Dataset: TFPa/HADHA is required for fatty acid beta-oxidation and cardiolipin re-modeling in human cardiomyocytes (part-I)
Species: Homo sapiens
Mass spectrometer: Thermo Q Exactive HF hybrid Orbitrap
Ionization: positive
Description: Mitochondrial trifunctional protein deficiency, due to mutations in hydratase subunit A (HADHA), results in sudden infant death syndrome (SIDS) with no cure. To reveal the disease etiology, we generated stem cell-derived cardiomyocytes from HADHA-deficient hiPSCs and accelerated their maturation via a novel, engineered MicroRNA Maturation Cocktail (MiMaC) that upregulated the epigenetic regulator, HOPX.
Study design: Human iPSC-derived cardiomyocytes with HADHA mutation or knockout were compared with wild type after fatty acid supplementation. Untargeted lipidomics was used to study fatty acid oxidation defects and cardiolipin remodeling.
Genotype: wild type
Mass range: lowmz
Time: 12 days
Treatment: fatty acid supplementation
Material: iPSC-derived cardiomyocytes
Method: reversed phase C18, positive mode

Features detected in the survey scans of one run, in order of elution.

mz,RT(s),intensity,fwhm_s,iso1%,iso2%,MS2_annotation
149.0232,4,2.8e6,6,-,-,C8H5O3+
149.0232,9,2.7e6,3,-,-,C8H5O3+
149.0232,11,2.7e6,5,-,-,C8H5O3+
149.0232,22,3.0e6,7,-,-,C8H5O3+
203.0524,22,6.4e6,1,-,-,
162.1123,24,2.1e7,2,8,-,C7H16NO3+
204.1229,24,1.1e7,2,10,-,C9H18NO4+
218.1385,24,5.4e6,2,11,-,
317.1147,24,3.3e6,2,17,7,
149.0233,24,3.3e6,4,-,-,C8H5O3+
277.1756,24,2.7e6,2,17,-,
192.1593,24,1.7e7,2,11,-,Triisopropanolamine; C9H21NO3 [M+H]+
246.1698,24,1.3e7,2,14,1,
129.1021,24,3.3e6,2,5,-,
137.0457,24,3.3e6,4,6,-,C5H5N4O+
132.1018,24,2.6e6,2,7,-,
173.0783,24,1.8e6,2,6,-,
217.1044,24,1.8e6,2,9,-,
170.0810,25,2.2e7,2,9,1,C8H11NO3 [M+H]+
195.1227,25,8.7e6,2,8,-,
239.1487,25,7.8e6,3,11,2,
123.0552,25,5.4e6,2,7,-,
256.1752,25,3.5e6,3,11,-,C10H22O6 [M+NH4]+
152.0705,25,1.9e6,2,9,-,
151.0964,25,1.7e6,2,4,-,
300.2015,25,1.6e6,3,13,-,
200.1451,25,2.2e6,3,8,-,
337.1045,26,5.1e6,2,15,6,
203.1389,26,1.7e6,2,-,-,
321.1306,27,1.5e7,2,17,2,
344.2066,27,8.4e6,2,15,-,C17H30NO6+
299.1487,27,7.7e6,2,15,-,C15H23O6+
619.2720,27,5.1e6,2,33,-,
165.0757,27,1.6e6,2,-,-,
135.0803,27,1.6e6,1,10,-,
149.0233,28,2.7e6,2,-,-,C8H5O3+
324.2166,28,2.5e6,14,-,-,C18H30NO4+
149.0232,29,2.8e6,5,-,-,C8H5O3+
174.1852,29,2.1e6,2,-,-,
207.1590,29,1.0e7,2,10,-,C10H23O4+
244.1906,29,2.7e6,2,16,-,C13H26NO3+
226.1800,29,2.7e6,2,-,-,
224.1855,29,2.3e6,2,9,-,C10H26NO4+
252.2168,29,1.7e6,2,-,-,
163.1327,30,2.7e6,38,-,-,
187.1261,33,1.0e7,2,10,4,
149.0232,35,2.9e6,6,-,-,C8H5O3+
460.2688,37,3.5e7,2,29,5,C26H38NO6+
415.2110,37,3.2e7,2,26,4,
432.2376,37,1.4e7,2,28,4,
437.1929,37,5.0e6,2,27,-,
502.3158,37,2.9e6,2,29,-,
459.2486,37,1.8e6,2,-,-,
516.3315,37,1.7e6,2,39,-,C30H46NO6+
393.2857,38,1.8e6,2,-,-,
225.1959,38,2.5e6,2,16,-,C13H24N2O [M+H]+
368.2791,38,1.6e6,2,-,-,CAR 14:2; C21H37NO4 [M+H]+
461.2718,39,1.2e8,4,-,-,
488.2993,40,8.5e6,4,-,-,
483.2485,40,5.2e6,3,31,-,
446.2528,40,3.0e6,3,-,-,
344.2782,40,2.8e6,1,-,-,
474.2843,40,2.4e6,4,-,-,
133.0644,40,2.4e6,1,-,-,
867.3691,40,1.9e6,3,-,-,
432.2375,40,2.7e9,2,27,5,
415.2108,40,2.1e9,2,26,5,
846.4413,40,2.4e8,2,53,16,C48H64NO12+
281.1379,40,7.7e7,2,16,-,C15H21O5+
502.3154,40,7.2e7,3,33,6,
135.0802,40,2.1e7,2,13,-,
397.2007,40,1.5e7,2,27,-,C24H29O5+
295.1173,40,1.0e7,2,18,-,C15H19O6+
120.0892,40,2.3e6,2,-,-,
473.2645,40,2.1e6,3,-,-,
211.6067,40,1.8e6,2,-,-,
437.1923,40,7.4e7,3,25,6,
851.3966,40,6.4e7,2,54,19,
516.3312,40,2.1e7,3,33,-,C30H46NO6+
299.1487,40,2.5e6,2,-,-,
462.2744,41,2.1e7,4,16,-,
459.2482,41,2.0e7,3,-,-,
453.1664,41,8.8e6,3,40,-,
460.2686,41,4.3e8,4,-,-,C26H38NO6+
489.3043,41,2.8e6,4,-,-,
341.2797,42,2.4e7,2,20,-,CUDA (internal standard); C19H36N2O3 [M+H]+
370.2949,44,8.6e6,1,22,-,CAR 14:1; C21H39NO4 [M+H]+
288.2895,44,3.4e6,3,18,-,
272.2582,44,1.7e6,2,-,-,
474.2847,44,1.1e7,2,29,5,
446.2533,44,8.6e6,2,28,4,C25H36NO6+
429.2268,44,6.0e6,2,29,3,
149.0233,44,2.9e6,4,-,-,C8H5O3+
149.0233,46,3.1e6,11,-,-,C8H5O3+
141.0003,46,2.1e6,11,6,-,
141.0003,52,1.9e6,5,-,-,
502.3160,56,2.7e6,3,29,5,
304.2997,56,2.6e6,2,20,-,C21H38N+
286.2739,57,1.5e7,4,18,2,
372.3106,57,7.8e6,3,23,3,
